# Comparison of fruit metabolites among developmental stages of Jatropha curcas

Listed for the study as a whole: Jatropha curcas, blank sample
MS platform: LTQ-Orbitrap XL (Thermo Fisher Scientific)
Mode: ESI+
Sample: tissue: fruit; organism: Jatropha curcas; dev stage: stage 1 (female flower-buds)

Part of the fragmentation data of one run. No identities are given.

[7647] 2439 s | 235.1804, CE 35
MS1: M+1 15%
86.022 = 999
87.052 = 434
151.116 = 75
166.097 = 571
221.146 = 23

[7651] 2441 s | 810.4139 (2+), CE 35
680.086 = 539
681.095 = 96
722.618 = 104
736.577 = 999
737.537 = 228
788.159 = 147
801.984 = 137
1065.435 = 96
1164.463 = 186
1165.464 = 108

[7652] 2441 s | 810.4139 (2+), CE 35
666.149 = 181
680.070 = 735
681.110 = 182
723.247 = 132
736.331 = 738
737.099 = 999
788.053 = 244
801.747 = 367
1164.366 = 263
1165.476 = 177

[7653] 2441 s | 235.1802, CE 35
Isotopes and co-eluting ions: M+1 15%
86.068 = 999
87.056 = 421
151.030 = 86
166.071 = 628
221.266 = 15

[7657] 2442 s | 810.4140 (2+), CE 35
665.993 = 110
680.087 = 417
681.031 = 104
722.726 = 127
736.582 = 999
737.521 = 193
788.100 = 170
802.141 = 117
1164.469 = 190
1165.545 = 119

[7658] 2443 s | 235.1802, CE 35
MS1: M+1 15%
86.074 = 999
87.077 = 61
151.129 = 13
166.056 = 78

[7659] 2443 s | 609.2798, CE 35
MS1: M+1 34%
195.099 = 195
365.234 = 106
366.269 = 124
369.273 = 108
397.252 = 654
398.230 = 999
437.161 = 146
448.229 = 810
449.231 = 968
578.280 = 365

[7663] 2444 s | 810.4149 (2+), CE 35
666.095 = 237
680.041 = 894
681.083 = 148
722.589 = 203
736.375 = 999
737.138 = 959
788.053 = 234
801.811 = 243
1164.444 = 293
1165.479 = 200

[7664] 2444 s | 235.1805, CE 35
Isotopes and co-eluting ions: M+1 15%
86.039 = 999
166.079 = 75

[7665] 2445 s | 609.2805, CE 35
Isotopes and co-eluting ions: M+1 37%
195.128 = 193
365.220 = 91
366.304 = 138
369.280 = 90
397.238 = 676
398.267 = 964
437.187 = 106
448.223 = 721
449.206 = 999
578.290 = 312

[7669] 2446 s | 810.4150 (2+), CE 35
666.054 = 191
680.047 = 861
736.314 = 920
737.019 = 999
787.829 = 168
788.544 = 155
802.064 = 157
1164.506 = 297
1165.513 = 217
1221.549 = 144

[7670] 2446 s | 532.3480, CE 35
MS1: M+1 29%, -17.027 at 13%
243.232 = 52
261.194 = 112
335.263 = 120
353.159 = 862
479.107 = 17
497.180 = 999
513.513 = 25
514.679 = 209

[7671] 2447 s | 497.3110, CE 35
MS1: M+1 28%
243.240 = 107
261.273 = 217
333.314 = 99
335.252 = 999
351.342 = 205
369.282 = 176
405.223 = 92
443.370 = 350
461.379 = 364
479.232 = 443

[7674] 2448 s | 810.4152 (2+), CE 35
679.851 = 286
680.565 = 244
722.602 = 134
736.590 = 999
737.561 = 130
788.069 = 162
802.070 = 98
1065.476 = 78
1164.434 = 149
1165.554 = 104

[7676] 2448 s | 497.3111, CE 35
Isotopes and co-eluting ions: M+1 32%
243.204 = 120
261.233 = 205
335.233 = 999
351.285 = 184
369.367 = 178
377.316 = 99
405.310 = 107
443.285 = 397
461.299 = 327
479.353 = 423

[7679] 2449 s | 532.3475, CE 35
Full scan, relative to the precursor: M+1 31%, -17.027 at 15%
243.233 = 58
261.200 = 100
335.291 = 125
353.210 = 800
479.228 = 14
497.177 = 999
512.813 = 12
513.728 = 25
514.508 = 118
515.210 = 72

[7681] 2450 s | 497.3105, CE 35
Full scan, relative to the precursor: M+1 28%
243.182 = 131
261.208 = 201
335.208 = 999
351.196 = 205
369.286 = 221
387.392 = 114
405.273 = 131
443.299 = 460
461.279 = 392
479.272 = 437

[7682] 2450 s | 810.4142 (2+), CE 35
679.840 = 323
680.459 = 283
722.563 = 159
736.557 = 999
787.803 = 103
788.546 = 100
801.807 = 384
1065.469 = 109
1164.558 = 199
1165.539 = 105

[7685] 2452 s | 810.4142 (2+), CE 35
666.126 = 137
679.865 = 293
680.560 = 244
722.582 = 110
736.620 = 999
737.568 = 169
787.899 = 97
801.746 = 116
1164.450 = 198
1165.447 = 114

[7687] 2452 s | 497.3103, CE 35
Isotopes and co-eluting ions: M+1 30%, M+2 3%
243.248 = 102
261.241 = 234
335.272 = 999
351.234 = 202
369.261 = 215
387.243 = 97
405.241 = 105
443.288 = 384
461.276 = 342
479.206 = 513

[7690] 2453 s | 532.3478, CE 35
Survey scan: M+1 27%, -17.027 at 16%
243.210 = 55
261.327 = 107
335.380 = 137
353.196 = 866
461.383 = 11
479.332 = 11
497.205 = 999
513.405 = 18
514.032 = 26
514.786 = 184

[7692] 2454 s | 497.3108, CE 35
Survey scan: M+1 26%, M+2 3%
243.257 = 117
261.231 = 219
335.365 = 999
351.274 = 175
369.347 = 188
387.227 = 112
405.298 = 111
443.280 = 359
461.296 = 339
479.405 = 399

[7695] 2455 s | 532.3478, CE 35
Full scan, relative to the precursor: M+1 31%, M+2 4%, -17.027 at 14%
243.168 = 41
261.242 = 114
335.317 = 118
353.128 = 897
461.070 = 13
479.312 = 16
497.194 = 999
513.533 = 48
514.358 = 90
514.983 = 119

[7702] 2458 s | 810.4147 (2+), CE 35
680.155 = 564
680.995 = 136
723.109 = 126
736.651 = 999
737.504 = 287
788.239 = 151
801.799 = 334
802.483 = 350
1164.439 = 152
1165.446 = 186

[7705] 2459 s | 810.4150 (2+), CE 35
680.036 = 736
681.020 = 171
722.645 = 240
736.341 = 855
737.086 = 999
788.572 = 168
801.778 = 434
802.515 = 182
1164.448 = 278
1165.419 = 175

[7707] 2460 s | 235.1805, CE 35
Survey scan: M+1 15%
86.058 = 999
87.051 = 600
151.104 = 106
166.086 = 829
221.108 = 33

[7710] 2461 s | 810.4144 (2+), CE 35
679.815 = 436
680.513 = 515
722.668 = 201
736.362 = 999
737.082 = 925
787.846 = 166
802.034 = 141
1065.462 = 139
1164.479 = 303
1165.725 = 265

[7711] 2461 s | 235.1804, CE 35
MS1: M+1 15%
86.062 = 999
87.059 = 51
166.066 = 70
167.083 = 10

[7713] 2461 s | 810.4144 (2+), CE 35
666.184 = 174
680.101 = 716
723.054 = 145
736.376 = 484
737.007 = 999
788.527 = 190
801.821 = 414
802.522 = 352
1164.470 = 221
1165.474 = 174

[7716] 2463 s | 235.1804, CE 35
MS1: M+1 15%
86.064 = 999
87.076 = 61
151.136 = 11
166.076 = 69

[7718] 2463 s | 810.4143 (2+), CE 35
666.542 = 177
679.841 = 198
680.556 = 540
722.766 = 132
736.751 = 999
737.498 = 401
788.302 = 154
802.232 = 562
1165.490 = 251
1222.579 = 127

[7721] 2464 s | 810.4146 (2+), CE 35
666.068 = 201
680.033 = 770
681.033 = 177
722.611 = 217
736.374 = 999
737.039 = 897
788.470 = 151
801.688 = 210
1164.501 = 293
1165.492 = 173

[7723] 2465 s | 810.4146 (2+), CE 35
679.784 = 277
680.541 = 285
722.453 = 117
736.554 = 999
737.548 = 270
788.116 = 159
801.756 = 297
1065.459 = 87
1164.432 = 214
1165.469 = 95

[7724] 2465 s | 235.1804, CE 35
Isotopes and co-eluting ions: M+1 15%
86.057 = 999
87.071 = 500
151.038 = 103
166.085 = 815
221.198 = 20

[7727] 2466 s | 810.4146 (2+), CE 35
666.072 = 206
680.090 = 801
681.096 = 179
722.680 = 185
736.335 = 912
737.169 = 999
801.717 = 386
802.512 = 146
1164.514 = 286
1165.542 = 206

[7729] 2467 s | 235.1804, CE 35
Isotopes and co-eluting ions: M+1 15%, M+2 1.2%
86.055 = 999
87.081 = 505
151.101 = 101
166.095 = 759
221.147 = 26

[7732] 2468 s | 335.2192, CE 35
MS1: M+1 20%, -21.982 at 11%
161.043 = 324
187.170 = 213
207.148 = 999
251.078 = 169
261.226 = 385
299.251 = 489
315.198 = 405
316.322 = 640
317.360 = 682
319.244 = 235

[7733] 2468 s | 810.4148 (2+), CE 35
666.045 = 123
680.047 = 466
681.066 = 97
722.592 = 121
736.613 = 999
737.516 = 255
788.059 = 175
801.826 = 269
1164.474 = 190
1165.549 = 112

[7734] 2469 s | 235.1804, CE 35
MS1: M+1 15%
86.104 = 999
87.065 = 532
151.047 = 93
166.096 = 753
221.056 = 22

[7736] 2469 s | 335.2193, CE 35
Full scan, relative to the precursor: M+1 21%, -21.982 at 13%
161.166 = 177
205.178 = 175
207.126 = 580
243.208 = 375
261.272 = 239
277.227 = 173
279.138 = 251
316.195 = 271
317.234 = 999
319.291 = 200

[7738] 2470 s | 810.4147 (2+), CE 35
666.113 = 118
679.826 = 294
680.493 = 355
722.552 = 125
736.567 = 999
737.505 = 212
788.579 = 99
801.761 = 141
1164.470 = 189
1165.521 = 126

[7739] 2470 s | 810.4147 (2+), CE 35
666.108 = 117
680.082 = 417
681.056 = 98
722.625 = 98
736.610 = 999
737.598 = 170
788.132 = 140
801.883 = 320
1164.440 = 159
1165.527 = 115

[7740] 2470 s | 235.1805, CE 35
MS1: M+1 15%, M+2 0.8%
86.085 = 999
87.035 = 429
151.007 = 81
166.075 = 643
221.197 = 21

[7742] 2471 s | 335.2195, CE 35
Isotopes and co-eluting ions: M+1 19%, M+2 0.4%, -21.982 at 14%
135.154 = 164
145.109 = 141
207.073 = 932
243.253 = 392
263.215 = 215
291.211 = 190
292.821 = 192
303.097 = 160
315.050 = 320
317.194 = 999

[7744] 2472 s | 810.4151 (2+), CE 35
666.056 = 114
679.807 = 265
680.567 = 305
722.622 = 116
736.570 = 999
737.486 = 165
788.062 = 147
801.764 = 136
1164.497 = 191
1165.539 = 115

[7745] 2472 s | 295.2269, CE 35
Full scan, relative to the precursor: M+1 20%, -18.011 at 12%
165.181 = 30
179.084 = 14
241.304 = 10
259.268 = 23
277.158 = 999
278.224 = 46

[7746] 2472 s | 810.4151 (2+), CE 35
666.553 = 121
680.169 = 563
722.767 = 164
736.299 = 363
736.999 = 999
788.528 = 160
801.777 = 352
802.510 = 378
1164.468 = 186
1165.475 = 196

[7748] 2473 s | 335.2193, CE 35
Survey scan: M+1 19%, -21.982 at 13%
175.054 = 150
207.208 = 556
235.288 = 155
243.279 = 281
263.170 = 134
305.281 = 118
315.279 = 217
316.194 = 290
317.350 = 999
318.249 = 183

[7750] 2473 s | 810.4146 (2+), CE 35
666.123 = 145
680.050 = 508
681.107 = 123
722.626 = 157
736.566 = 999
737.553 = 239
788.583 = 108
801.870 = 143
1164.461 = 202
1165.500 = 134

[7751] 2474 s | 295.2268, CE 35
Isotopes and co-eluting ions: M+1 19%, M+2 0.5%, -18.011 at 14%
165.176 = 29
179.133 = 14
241.184 = 10
259.195 = 18
277.146 = 999
278.201 = 44

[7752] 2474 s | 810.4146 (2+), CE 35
666.554 = 109
680.192 = 575
722.734 = 136
736.714 = 999
737.512 = 188
788.533 = 148
801.828 = 298
802.542 = 288
1164.441 = 165
1165.508 = 162

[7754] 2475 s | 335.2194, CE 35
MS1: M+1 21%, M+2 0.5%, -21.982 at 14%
178.224 = 140
207.178 = 614
243.293 = 216
261.181 = 132
263.151 = 216
300.999 = 129
317.392 = 999
318.234 = 155
324.888 = 230
327.891 = 149

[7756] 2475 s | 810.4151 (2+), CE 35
666.139 = 137
679.780 = 242
680.559 = 256
722.661 = 127
736.628 = 999
737.614 = 186
788.092 = 144
801.786 = 128
1164.393 = 185
1165.469 = 125

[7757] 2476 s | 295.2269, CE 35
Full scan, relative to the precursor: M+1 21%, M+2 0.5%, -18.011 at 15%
241.234 = 10
259.313 = 18
277.182 = 999
278.210 = 38

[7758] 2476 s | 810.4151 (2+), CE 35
666.516 = 158
680.131 = 686
722.724 = 184
736.374 = 500
737.056 = 999
788.141 = 173
801.815 = 468
802.540 = 339
1164.465 = 235
1165.555 = 213

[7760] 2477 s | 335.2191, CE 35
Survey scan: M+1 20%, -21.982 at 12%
150.962 = 260
205.232 = 110
207.101 = 658
219.273 = 188
223.179 = 108
234.955 = 128
261.205 = 124
263.056 = 119
317.236 = 999
318.214 = 219

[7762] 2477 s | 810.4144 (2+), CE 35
666.106 = 116
680.085 = 474
681.105 = 107
722.328 = 80
736.585 = 999
737.572 = 135
787.784 = 80
801.726 = 122
1164.437 = 196
1165.531 = 134

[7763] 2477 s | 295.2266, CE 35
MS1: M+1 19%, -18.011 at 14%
165.161 = 25
179.191 = 12
259.129 = 24
277.158 = 999
278.215 = 42

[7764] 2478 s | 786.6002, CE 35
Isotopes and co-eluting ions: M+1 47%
403.272 = 179
404.017 = 406
502.370 = 999
506.500 = 562
512.320 = 133
524.388 = 924
600.612 = 110
727.666 = 164
749.968 = 159
768.398 = 232

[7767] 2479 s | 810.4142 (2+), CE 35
665.912 = 88
679.846 = 279
680.569 = 329
723.229 = 92
736.604 = 999
737.539 = 160
788.600 = 85
802.222 = 96
1164.464 = 194
1165.476 = 100
